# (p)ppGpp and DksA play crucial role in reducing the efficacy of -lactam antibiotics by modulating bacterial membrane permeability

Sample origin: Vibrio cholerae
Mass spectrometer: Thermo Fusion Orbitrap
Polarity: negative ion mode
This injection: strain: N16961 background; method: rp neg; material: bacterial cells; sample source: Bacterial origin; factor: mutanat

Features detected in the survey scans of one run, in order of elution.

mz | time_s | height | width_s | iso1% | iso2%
250.145 | 210 | 3.4e3 | 16 | - | -
301.918 | 210 | 3.2e3 | 14 | - | -
276.924 | 210 | 2.6e3 | 11 | - | -
132.868 | 212 | 2.8e4 | 50 | - | -
91.011 | 212 | 1.0e4 | 113 | - | -
160.976 | 212 | 8.6e3 | 87 | - | -
91.235 | 212 | 6.8e3 | 19 | - | -
146.046 | 212 | 5.3e3 | 55 | - | -
343.906 | 212 | 3.4e3 | 67 | - | -
292.870 | 212 | 3.1e3 | 28 | - | -
345.080 | 214 | 3.6e4 | 7 | - | -
367.062 | 214 | 2.0e4 | 7 | - | -
283.082 | 214 | 8.8e3 | 7 | - | -
258.146 | 214 | 8.4e3 | 7 | - | -
306.919 | 214 | 7.1e3 | 69 | - | -
320.886 | 214 | 4.6e3 | 50 | - | -
362.941 | 214 | 4.5e3 | 44 | - | -
456.879 | 214 | 4.0e3 | 65 | - | -
266.851 | 214 | 3.8e3 | 62 | - | -
560.793 | 214 | 3.6e3 | 21 | - | -
159.860 | 214 | 3.4e3 | 14 | - | -
325.901 | 216 | 7.8e3 | 115 | - | -
327.859 | 216 | 6.6e3 | 28 | - | -
170.046 | 216 | 6.0e3 | 9 | - | -
433.837 | 216 | 4.8e3 | 64 | - | -
135.031 | 216 | 4.3e3 | 21 | - | -
264.935 | 216 | 4.2e3 | 39 | - | -
700.078 | 216 | 4.1e3 | 23 | - | -
165.894 | 216 | 4.0e3 | 51 | - | -
749.133 | 217 | 3.5e4 | 25 | 31 | -
227.067 | 217 | 2.3e4 | 9 | - | -
226.966 | 217 | 1.5e4 | 85 | - | -
197.963 | 217 | 1.4e4 | 76 | - | -
652.082 | 217 | 1.1e4 | 9 | - | -
114.019 | 217 | 6.8e3 | 34 | - | -
327.921 | 217 | 6.5e3 | 55 | - | -
255.922 | 217 | 5.6e3 | 57 | - | -
300.903 | 217 | 5.2e3 | 39 | - | -
325.907 | 217 | 3.9e3 | 23 | - | -
172.958 | 217 | 3.2e3 | 16 | - | -
172.832 | 217 | 2.4e3 | 16 | - | -
192.929 | 219 | 3.0e4 | 18 | - | -
316.948 | 219 | 1.9e4 | 85 | - | -
265.951 | 219 | 1.3e4 | 55 | - | -
362.876 | 219 | 1.0e4 | 80 | - | -
238.932 | 219 | 1.0e4 | 73 | - | -
166.924 | 219 | 5.8e3 | 62 | - | -
370.886 | 219 | 5.6e3 | 92 | - | -
243.956 | 219 | 5.3e3 | 19 | - | -
323.910 | 219 | 4.6e3 | 55 | - | -
207.976 | 219 | 4.3e3 | 18 | - | -
374.907 | 219 | 3.9e3 | 50 | - | -
158.046 | 219 | 3.5e3 | 32 | - | -
678.096 | 221 | 3.4e4 | 34 | 26 | -
307.891 | 221 | 1.7e4 | 99 | - | -
401.926 | 221 | 8.0e3 | 55 | - | -
395.909 | 221 | 7.5e3 | 32 | - | -
392.868 | 221 | 7.4e3 | 42 | - | -
294.954 | 221 | 7.0e3 | 37 | - | -
208.937 | 221 | 6.7e3 | 57 | - | -
225.927 | 221 | 6.3e3 | 50 | - | -
263.856 | 221 | 5.1e3 | 44 | - | -
94.925 | 221 | 4.5e3 | 90 | - | -
316.875 | 221 | 3.9e3 | 21 | - | -
359.871 | 221 | 3.3e3 | 19 | - | -
215.887 | 221 | 3.0e3 | 16 | - | -
155.866 | 221 | 2.7e3 | 16 | - | -
117.019 | 223 | 3.6e4 | 44 | - | -
400.080 | 223 | 1.4e4 | 7 | - | -
326.904 | 223 | 1.1e4 | 96 | - | -
247.040 | 223 | 1.0e4 | 7 | - | -
217.850 | 223 | 5.1e3 | 97 | - | -
220.845 | 223 | 4.4e3 | 78 | - | -
141.019 | 223 | 4.1e3 | 25 | - | -
437.832 | 223 | 3.9e3 | 11 | - | -
240.929 | 223 | 3.8e3 | 27 | - | -
177.845 | 223 | 2.8e3 | 7 | - | -
259.130 | 224 | 3.5e4 | 7 | - | -
91.014 | 224 | 1.7e4 | 7 | - | -
90.993 | 224 | 1.7e4 | 18 | - | -
535.618 | 224 | 1.6e4 | 12 | - | -
163.040 | 224 | 1.3e4 | 14 | - | -
170.833 | 224 | 1.2e4 | 23 | - | -
689.088 | 224 | 7.4e3 | 23 | - | -
376.067 | 224 | 6.1e3 | 7 | - | -
197.852 | 224 | 5.6e3 | 80 | - | -
443.831 | 224 | 5.0e3 | 27 | - | -
195.855 | 224 | 4.6e3 | 39 | - | -
346.056 | 224 | 4.0e3 | 35 | - | -
281.854 | 224 | 3.5e3 | 48 | - | -
274.859 | 224 | 3.5e3 | 14 | - | -
176.960 | 224 | 3.2e3 | 32 | - | -
308.916 | 224 | 2.8e3 | 14 | - | -
418.916 | 224 | 2.5e3 | 12 | - | -
128.959 | 226 | 2.5e4 | 179 | - | -
127.040 | 226 | 1.8e4 | 9 | - | -
464.098 | 226 | 1.5e4 | 16 | - | -
466.052 | 226 | 1.1e4 | 9 | - | -
317.831 | 226 | 9.2e3 | 80 | - | -
168.836 | 226 | 9.2e3 | 18 | - | -
